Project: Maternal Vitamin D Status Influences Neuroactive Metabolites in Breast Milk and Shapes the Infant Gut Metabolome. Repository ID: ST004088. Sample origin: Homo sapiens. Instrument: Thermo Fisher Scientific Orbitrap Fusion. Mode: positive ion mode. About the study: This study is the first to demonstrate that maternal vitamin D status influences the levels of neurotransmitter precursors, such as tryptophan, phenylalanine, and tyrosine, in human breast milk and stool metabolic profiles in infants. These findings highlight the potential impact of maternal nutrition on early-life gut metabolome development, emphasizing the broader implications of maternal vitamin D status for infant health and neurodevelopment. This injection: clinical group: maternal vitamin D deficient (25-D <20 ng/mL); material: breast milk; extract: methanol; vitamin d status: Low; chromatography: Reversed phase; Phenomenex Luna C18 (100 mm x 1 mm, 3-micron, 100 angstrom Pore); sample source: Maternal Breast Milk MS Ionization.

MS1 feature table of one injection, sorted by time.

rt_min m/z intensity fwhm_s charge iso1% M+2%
18.65 186.9562 4.5e5 3 - - -
18.67 158.9613 4.1e5 189 - - -
18.68 186.9562 4.5e5 5 - - -
18.69 113.9637 2.0e5 126 - - -
18.72 111.0203 3.2e5 4 - - -
18.78 129.0546 1.1e5 3 - - -
18.82 111.0203 3.4e5 17 - - -
18.85 285.0657 3.4e5 12 1 11 -
18.86 129.0546 1.1e5 8 - - -
18.88 383.1750 3.1e5 8 1 20 2
18.89 393.2973 2.5e5 61 1 25 -
18.97 129.0546 1.1e5 3 - - -
19.02 129.0546 1.1e5 3 - - -
19.07 186.9562 4.3e5 4 - - -
19.10 129.0546 1.1e5 3 - - -
19.13 111.0203 3.5e5 12 - - -
19.13 129.0546 1.1e5 4 - - -
19.26 190.1339 1.6e5 12 1 13 -
19.27 129.0546 1.1e5 3 - - -
19.32 111.0203 3.3e5 6 - - -
19.33 209.1536 1.4e5 19 1 16 -
19.36 139.9879 2.8e5 95 - - -
19.41 186.9562 4.3e5 14 - - -
19.42 129.0546 1.1e5 8 - - -
19.48 311.1852 2.2e5 9 1 18 -
19.50 129.0546 1.1e5 4 - - -
19.55 129.0546 1.1e5 4 - - -
19.62 327.0078 9.1e5 11 1 10 97
19.62 331.0020 2.7e5 13 1 12 12
19.64 129.0546 1.1e5 3 - - -
19.66 186.9562 4.1e5 20 - - -
19.67 129.0546 1.1e5 3 - - -
19.72 129.0546 1.2e5 2 - - -
19.79 182.0092 6.5e5 11 1 9 9
19.81 378.2655 2.1e5 10 - - -
19.81 393.2850 2.7e6 12 1 20 2
19.81 421.3169 5.3e5 18 1 28 4
19.81 237.1065 2.3e5 11 - - -
19.81 236.1063 1.6e5 10 2 28 -
19.81 235.6024 1.1e5 10 - - -
